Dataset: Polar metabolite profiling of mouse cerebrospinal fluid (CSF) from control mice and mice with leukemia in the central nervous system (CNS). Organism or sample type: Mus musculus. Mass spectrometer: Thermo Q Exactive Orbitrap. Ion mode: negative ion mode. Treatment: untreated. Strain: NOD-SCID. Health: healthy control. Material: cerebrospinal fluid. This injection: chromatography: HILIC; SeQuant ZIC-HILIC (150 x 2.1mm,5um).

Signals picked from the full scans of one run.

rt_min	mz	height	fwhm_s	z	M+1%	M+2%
5.02	155.000	4.1e7	111	-	-	-
5.02	231.990	2.7e7	103	-	-	-
5.02	172.023	9.2e6	106	-	-	-
5.02	258.000	7.6e6	33	-	-	-
5.05	153.997	5.6e8	109	-	-	-
5.05	351.979	4.9e7	103	-	-	-
5.05	155.993	2.7e7	111	1	10	-
5.05	242.982	1.7e7	103	1	11	-
5.05	274.980	8.9e6	98	-	-	-
5.10	350.976	3.4e8	107	-	-	-
5.10	199.983	1.1e7	101	-	-	-
5.13	353.974	6.5e6	44	-	-	-
5.15	89.024	7.0e7	22	-	-	-
5.15	110.991	4.6e7	44	-	-	-
5.15	197.977	2.2e7	24	-	-	-
5.15	87.883	1.9e7	86	-	-	-
5.15	71.014	1.6e7	22	-	-	-
5.15	105.019	1.2e7	76	-	-	-
5.15	233.982	1.2e7	88	-	-	-
5.15	92.043	1.0e7	22	-	-	-
5.15	216.979	7.8e6	103	-	-	-
5.15	151.981	6.6e6	6	-	-	-
5.15	791.000	6.3e6	41	-	-	-
5.18	91.040	3.6e8	13	-	-	-
5.18	229.987	2.7e8	109	-	-	-
5.18	196.979	2.3e8	30	2	13	-
5.18	198.990	1.9e7	98	-	-	-
5.18	171.988	1.0e7	73	-	-	-
5.18	171.015	7.1e6	40	-	-	-
5.20	257.982	2.8e9	109	1	13	-
5.20	260.981	3.4e7	109	-	-	-
5.21	275.980	6.1e7	110	-	-	-
5.21	183.088	3.9e7	17	-	-	-
5.21	197.982	6.1e6	10	-	-	-
5.23	153.992	1.0e7	14	-	-	-
5.26	174.984	3.2e7	25	-	-	-
5.26	191.073	6.6e6	16	-	-	-
5.26	245.982	6.4e6	38	-	-	-
5.29	138.986	3.7e8	109	-	-	-
5.29	197.987	2.2e8	97	-	-	-
5.29	169.992	2.2e8	95	-	-	-
5.29	124.994	1.1e7	52	-	-	-
5.30	303.975	4.4e7	109	1	17	-
5.31	352.971	3.2e7	107	-	-	-
5.31	395.000	9.5e6	111	-	-	-
5.34	138.020	2.9e7	108	1	10	-
5.34	153.992	8.5e6	22	-	-	-
5.34	394.924	6.1e6	57	-	-	-
5.36	230.990	3.4e7	106	-	-	-
5.36	260.987	2.7e7	108	-	-	-
5.36	231.983	2.6e7	106	-	-	-
5.36	232.974	2.4e7	97	-	-	-
5.36	213.992	2.0e7	106	-	-	-
5.36	394.987	2.0e7	84	-	-	-
5.36	170.995	1.6e7	94	-	-	-
5.36	309.985	9.4e6	93	-	-	-
5.38	398.968	8.2e6	33	-	-	-
5.39	139.989	2.6e7	19	-	-	-
5.39	147.030	1.4e7	16	-	-	-
5.39	257.963	7.8e6	55	-	-	-
5.42	308.991	1.2e7	84	-	-	-
5.44	308.981	7.0e7	105	-	-	-
5.47	261.996	6.1e6	60	-	-	-
5.50	140.982	2.1e7	86	-	-	-
5.50	123.999	1.1e7	109	-	-	-
5.50	153.992	9.5e6	10	-	-	-
5.50	153.992	7.9e6	11	-	-	-
5.52	394.944	2.5e7	108	-	-	-
5.54	395.968	6.6e8	119	-	-	-
5.54	397.964	5.1e7	113	-	-	-
5.54	321.985	1.1e7	50	-	-	-
5.54	394.931	1.0e7	115	-	-	-
5.55	394.993	2.9e7	111	-	-	-
5.57	307.989	8.8e7	109	-	-	-
5.58	106.996	1.4e7	109	-	-	-
5.58	98.743	7.1e6	109	-	-	-
5.60	792.940	1.9e8	89	1	30	-
5.60	260.993	3.4e7	103	-	-	-
5.60	277.975	7.3e6	20	-	-	-
5.63	394.966	4.1e9	114	-	-	-
5.63	790.942	7.9e8	89	1	36	-
5.63	306.986	7.1e8	111	-	-	-
5.63	396.960	3.4e8	114	-	-	-
5.63	276.988	3.6e7	102	-	-	-
5.63	87.885	3.1e7	82	-	-	-
5.63	794.939	2.1e7	71	-	-	-
5.63	277.996	9.8e6	79	-	-	-
5.63	153.993	9.7e6	10	-	-	-
5.63	87.996	9.6e6	76	-	-	-
5.63	151.981	7.6e6	33	-	-	-
5.63	394.760	6.0e6	12	-	-	-
5.66	154.985	9.9e6	30	-	-	-
5.68	122.991	5.9e7	13	-	-	-
5.68	228.013	2.6e7	13	1	17	-
5.68	215.995	6.4e6	103	-	-	-
5.70	293.052	1.4e7	13	-	-	-
5.71	269.039	1.4e7	28	-	-	-
5.71	272.002	9.9e6	25	-	-	-
5.71	305.052	9.0e6	90	-	-	-
5.76	71.014	9.8e6	10	-	-	-
5.79	153.992	6.4e6	10	-	-	-
5.81	105.019	1.7e7	8	-	-	-
5.81	117.036	6.6e6	16	-	-	-
5.81	759.973	6.6e6	44	-	-	-
5.84	89.024	2.9e8	8	-	-	-
5.84	91.040	1.5e8	16	-	-	-
5.84	71.014	1.4e7	17	-	-	-
5.89	758.970	1.4e7	51	-	-	-
5.89	129.019	8.0e6	19	-	-	-
5.92	89.024	3.7e8	38	-	-	-
6.00	135.030	2.4e7	29	-	-	-
6.03	137.105	6.4e6	21	-	-	-
6.05	129.019	1.0e7	13	-	-	-
6.10	275.013	3.4e7	46	-	-	-
6.10	363.997	8.5e6	40	-	-	-
6.13	135.030	2.0e7	5	-	-	-
6.21	362.993	4.9e7	44	-	-	-
6.26	129.019	9.8e6	6	-	-	-
6.29	135.030	2.1e7	10	-	-	-
6.37	90.028	1.3e7	46	-	-	-
6.37	129.019	9.2e6	6	-	-	-
6.50	145.014	9.6e6	30	1	8	-
6.53	89.024	3.4e8	16	-	-	-
6.53	187.042	8.5e7	25	1	6	-
6.53	135.030	2.1e7	21	-	-	-
6.53	186.046	2.0e7	25	-	-	-
6.63	145.014	9.8e6	27	-	-	-
6.69	261.042	1.4e7	28	1	9	-
6.69	223.082	7.0e6	19	1	10	-
6.77	89.024	1.9e8	10	-	-	-
6.79	177.041	6.1e6	89	-	-	-
6.82	163.025	9.0e6	29	-	-	-
6.95	153.997	3.3e7	10	-	-	-
6.98	135.030	1.8e7	13	-	-	-
7.14	335.043	3.2e7	4	1	12	-
7.14	163.025	3.2e7	33	1	5	-
7.14	75.009	2.6e7	8	-	-	-
7.14	334.047	7.4e6	4	-	-	-
7.16	323.062	1.0e7	6	1	16	-
7.16	364.992	7.6e8	6	1	15	9
7.16	173.009	1.5e8	27	1	7	-
7.16	128.035	2.6e7	11	1	5	-
7.16	321.001	2.1e7	7	-	-	-
7.16	257.982	1.4e7	3	1	16	9
7.16	111.009	1.2e7	37	1	7	-
7.16	291.053	9.9e6	3	1	9	-
7.16	377.037	8.1e6	6	1	14	-
7.16	301.057	7.4e6	6	1	12	-
7.18	520.964	9.5e6	6	1	20	13
7.19	89.024	1.5e8	11	-	-	-
7.19	119.035	4.0e7	10	1	5	-
7.19	235.046	2.0e7	11	-	-	-
7.19	165.997	8.0e6	10	-	-	-
7.19	120.999	7.0e6	8	-	-	-
7.19	490.990	6.1e6	4	1	28	12
7.19	131.035	6.0e6	10	-	-	-
7.21	317.019	8.4e6	6	1	8	6
7.22	124.991	1.5e8	8	1	2	4
7.22	101.024	1.9e7	13	-	-	-
7.22	203.020	1.7e7	22	-	-	-
7.22	207.051	9.2e6	16	-	-	-
7.22	142.999	9.0e6	11	-	-	-
7.22	172.025	7.1e6	8	-	-	-
7.23	285.025	1.5e7	10	1	10	-
7.24	159.011	4.4e7	6	-	-	-
7.24	192.052	2.7e7	13	1	6	-
7.24	217.036	1.9e7	17	1	9	-
7.24	289.057	1.3e7	14	-	-	-
7.24	158.014	1.1e7	6	-	-	-
7.27	75.009	2.6e8	10	-	-	-
7.27	335.062	9.2e7	19	-	-	-
7.27	331.012	2.6e7	5	1	9	-
7.27	359.063	8.8e6	16	-	-	-
7.27	274.000	8.4e6	13	1	14	-
7.27	333.028	7.7e6	5	1	10	7
7.27	331.068	6.8e6	22	-	-	-
7.27	365.036	6.3e6	7	1	14	-
7.27	330.016	6.1e6	5	-	-	-
7.29	161.009	1.0e8	13	1	6	1
7.29	99.009	4.7e7	11	1	5	-
7.32	361.023	1.7e7	8	1	12	2
7.32	336.066	1.3e7	19	-	-	-
7.32	193.035	8.9e6	22	-	-	-
7.32	245.030	7.1e6	22	-	-	-
7.34	263.041	1.4e7	16	1	12	-
7.35	115.004	6.3e7	10	-	-	-
7.35	233.030	2.9e7	11	-	-	-
7.35	187.098	1.1e7	16	1	10	-
7.35	383.048	6.0e6	10	-	-	-
7.37	101.024	1.7e7	14	-	-	-
7.37	70.030	1.3e7	6	-	-	-
7.37	71.014	8.2e6	17	-	-	-
7.39	391.033	1.2e7	9	1	16	3
7.40	191.020	1.6e8	10	1	7	1
7.40	129.019	1.2e8	10	1	5	-
7.40	135.030	2.0e7	32	-	-	-
7.40	149.046	1.1e7	14	-	-	-
7.40	307.067	1.1e7	19	-	-	-
7.40	147.030	9.7e6	73	-	-	-
7.40	85.030	6.3e6	10	-	-	-
7.43	180.088	6.0e7	13	1	5	-
7.43	187.025	6.0e6	25	-	-	-
7.45	349.078	9.4e6	19	-	-	-
7.45	120.067	4.4e8	17	1	4	-
7.45	303.036	1.8e7	12	-	-	-
7.45	241.141	1.6e7	11	1	10	-
7.45	265.057	1.1e7	13	-	-	-
7.45	231.051	1.0e7	24	1	10	-
7.45	213.041	7.5e6	11	-	-	-
7.45	100.040	7.3e6	46	-	-	-
7.45	162.041	6.0e6	70	-	-	-
7.48	275.041	2.6e7	12	-	-	-
7.48	171.030	1.7e7	16	1	8	-
7.48	215.020	9.9e6	16	-	-	-
7.51	261.062	1.1e8	13	1	11	2
7.53	394.966	4.2e8	4	1	15	8
7.53	257.982	4.9e7	3	1	13	17
7.53	306.986	4.6e7	4	1	12	8
7.53	182.046	1.4e7	13	-	-	-
7.53	319.068	7.8e6	20	-	-	-
7.56	293.052	1.8e8	13	1	11	2
7.56	563.108	6.4e6	11	-	-	-
7.59	105.019	4.7e8	6	-	-	-
7.59	375.075	1.4e7	10	1	16	-
7.61	394.966	5.8e8	3	1	17	8
7.61	257.982	7.0e7	3	1	12	19
7.61	306.986	6.9e7	3	1	11	8
7.61	138.986	6.8e6	11	-	-	-
7.61	169.992	6.8e6	6	-	-	-
7.61	229.987	6.0e6	3	-	-	-
7.64	220.035	2.1e7	25	-	-	-
7.64	253.002	2.0e7	10	1	8	2
7.64	407.065	1.2e7	26	1	15	-
7.66	106.023	2.7e7	25	-	-	-
7.66	107.024	7.3e6	14	-	-	-
7.71	394.966	1.9e8	3	1	18	8
7.71	306.986	2.0e7	3	1	12	9
7.71	257.982	1.7e7	3	1	14	21
7.72	219.032	3.2e8	27	-	-	-
7.72	218.036	7.8e7	27	-	-	-
7.72	91.040	1.8e7	49	-	-	-
7.74	119.035	9.5e6	27	-	-	-
7.74	94.981	6.3e6	30	-	-	-
7.85	394.966	1.7e8	4	1	15	9
7.85	306.986	1.7e7	4	1	10	9
7.90	215.020	1.2e7	25	1	10	-
7.90	129.019	1.0e7	13	-	-	-
7.93	135.030	2.9e7	11	-	-	-
7.93	257.031	1.3e7	19	1	13	-
7.93	305.033	1.1e7	21	-	-	-
7.98	394.966	1.1e9	3	1	16	8
7.98	257.982	1.5e8	3	1	13	15
7.98	306.986	1.1e8	3	1	11	10
7.98	790.942	5.8e7	5	1	34	23
7.98	350.976	2.3e7	3	1	10	9
7.98	138.986	1.9e7	6	-	-	-
7.98	364.992	1.7e7	3	1	20	10
7.98	169.992	1.5e7	6	-	-	-
7.98	152.989	1.3e7	6	-	-	-
7.98	229.987	1.3e7	4	-	-	-
7.98	426.938	8.1e6	3	-	-	-
7.98	416.948	7.5e6	3	-	-	-
7.98	276.988	7.1e6	3	-	-	-
7.98	155.000	6.5e6	11	-	-	-
8.01	105.019	3.6e8	11	-	-	-
8.04	190.036	6.3e7	40	1	7	-
8.04	130.015	5.2e7	38	-	-	-
8.04	249.043	4.2e7	6	1	8	-
8.04	323.063	1.1e7	32	1	16	5
8.04	248.046	9.6e6	6	1	8	35
8.04	304.049	8.6e6	12	-	-	-
8.06	394.966	7.0e8	3	1	16	8
8.06	257.982	8.8e7	3	-	-	-
8.06	306.986	8.7e7	3	1	12	8
8.06	259.985	1.6e7	3	-	-	-
8.06	350.976	7.7e6	3	-	-	-
8.06	259.978	7.2e6	5	-	-	-
8.09	163.025	9.4e7	5	-	-	-
8.09	88.004	1.7e7	21	-	-	-
8.11	277.038	7.0e7	9	1	9	2
8.11	276.041	1.8e7	10	-	-	-
8.11	363.038	6.7e6	12	1	14	-
8.11	129.019	1.0e7	6	-	-	-
8.14	394.966	2.0e8	2	1	16	8
8.14	306.986	1.9e7	2	1	12	8
8.14	257.982	1.3e7	2	1	16	24
8.14	362.054	6.6e6	16	-	-	-
8.14	192.052	6.5e6	13	-	-	-
8.22	335.043	6.3e8	14	1	11	3
8.22	334.047	1.5e8	14	-	-	-
8.22	369.014	1.3e7	16	1	12	-
8.22	291.053	8.3e6	14	-	-	-
8.25	91.040	1.2e7	6	-	-	-
8.27	153.031	6.0e6	36	-	-	-
8.30	154.015	2.5e7	54	-	-	-
8.33	88.004	1.9e7	10	-	-	-
8.33	91.040	1.2e7	11	-	-	-
8.35	222.062	1.7e7	11	-	-	-
8.35	101.024	9.4e6	6	-	-	-
8.35	94.981	6.9e6	10	-	-	-
8.41	133.014	1.3e7	17	-	-	-
8.41	201.041	7.0e6	14	1	11	-
8.43	201.052	1.1e8	11	1	8	1
8.43	173.009	1.5e7	32	-	-	-
8.46	96.970	1.7e7	8	-	-	-
8.46	365.085	1.2e7	10	-	-	-
8.53	336.062	9.2e6	27	-	-	-
8.54	163.025	1.3e9	16	-	-	-
8.54	103.004	3.0e8	16	-	-	-
8.54	327.057	5.9e7	12	1	12	2
8.54	394.966	5.2e7	4	1	17	8
8.54	309.064	4.6e7	15	-	-	-
8.54	337.059	4.3e7	25	1	12	-
8.54	165.029	1.7e7	16	1	7	-
8.54	308.067	1.2e7	13	-	-	-
8.54	329.073	1.1e7	9	-	-	-
8.54	101.024	1.0e7	17	-	-	-
8.56	165.040	2.9e8	13	1	5	-
8.56	135.024	1.5e7	10	-	-	-
8.56	341.019	1.4e7	15	-	-	-
8.56	163.018	9.3e6	14	-	-	-
8.56	459.046	8.2e6	9	1	25	-
8.58	313.024	1.3e7	10	1	6	6
8.59	135.030	2.5e9	13	1	5	1
8.59	279.053	3.0e8	14	1	9	2
8.59	164.028	7.3e7	16	-	-	-
8.59	299.062	1.8e7	8	-	-	-
8.59	104.007	9.9e6	14	-	-	-
8.59	487.041	9.9e6	11	-	-	-
8.59	117.019	8.8e6	13	-	-	-
8.59	163.032	8.3e6	16	-	-	-
8.59	323.008	7.8e6	10	-	-	-
8.59	163.019	7.3e6	13	-	-	-
8.61	271.067	1.0e7	10	1	13	-
8.62	134.987	6.3e6	11	-	-	-
8.64	307.048	2.5e8	25	1	10	-
8.64	278.057	7.4e7	14	-	-	-
8.64	306.052	6.3e7	25	-	-	-
8.66	394.966	7.3e7	4	1	16	8
8.66	306.986	6.2e6	4	1	11	9
8.67	96.970	2.8e7	14	-	-	-
8.67	323.062	1.4e7	14	-	-	-
8.67	321.083	1.1e7	8	-	-	-
8.67	263.058	6.0e6	11	-	-	-
8.70	309.047	8.3e7	7	1	11	2
8.70	281.052	3.1e7	8	1	8	2
8.72	146.018	1.8e8	6	-	-	-
8.72	190.036	3.1e7	13	-	-	-
8.74	379.070	1.0e7	10	1	17	20
8.75	235.046	5.0e7	8	1	11	-
8.75	145.008	2.2e7	8	-	-	-
8.75	407.065	1.3e7	8	1	14	-
8.75	71.014	1.1e7	46	-	-	-
8.75	145.006	7.6e6	10	-	-	-
8.77	115.004	8.5e7	16	1	5	1
8.77	147.018	3.6e7	16	-	-	-
8.77	285.025	1.5e7	16	-	-	-
8.80	145.014	3.6e9	16	1	6	-
8.80	291.036	6.1e7	10	1	10	2
8.80	180.991	6.1e7	14	-	-	-
8.80	363.038	3.8e7	11	1	13	3
8.80	182.988	2.1e7	16	-	-	-
8.80	362.042	9.0e6	10	-	-	-
8.80	435.059	8.2e6	7	1	14	1
8.83	145.019	2.1e7	16	-	-	-
8.85	337.042	4.1e7	10	1	11	-
8.85	391.033	3.7e7	6	1	12	-
8.85	142.999	9.5e6	22	-	-	-
8.85	390.037	8.7e6	7	-	-	-
8.85	145.023	7.3e6	8	-	-	-
8.88	191.020	1.2e8	11	1	7	2
8.88	129.019	8.8e7	13	1	6	2
8.88	383.048	2.8e7	9	-	-	-
8.88	231.051	2.2e7	8	1	11	-
8.88	308.099	1.0e7	14	-	-	-
8.88	152.996	5.9e6	29	-	-	-
8.91	183.007	1.3e7	24	-	-	-
8.91	379.033	8.9e6	8	-	-	-
8.91	325.042	8.0e6	9	1	11	1
8.93	305.052	3.1e7	16	-	-	-
8.93	365.054	5.2e7	10	1	11	-
8.93	87.009	4.1e7	19	-	-	-
8.93	307.031	7.3e6	9	-	-	-
8.95	364.058	1.3e7	8	-	-	-
8.96	161.009	7.0e7	19	-	-	-
8.96	96.970	4.0e7	30	-	-	-
8.96	98.967	1.6e7	27	-	-	-
8.96	231.062	7.0e6	10	1	8	-
8.98	311.062	1.3e7	12	-	-	-
8.98	308.068	8.9e6	17	-	-	-
8.98	234.062	6.3e6	11	1	12	-
8.99	217.030	4.5e7	29	1	5	-
8.99	334.076	6.7e6	16	-	-	-
9.01	165.041	9.6e8	11	-	-	-
9.01	215.033	1.4e8	29	1	6	-
9.01	105.019	5.7e7	49	-	-	-
9.01	179.020	1.3e7	19	-	-	-
9.01	167.045	1.1e7	11	-	-	-
9.04	339.075	4.0e8	12	1	11	3
9.04	338.078	1.0e8	12	-	-	-
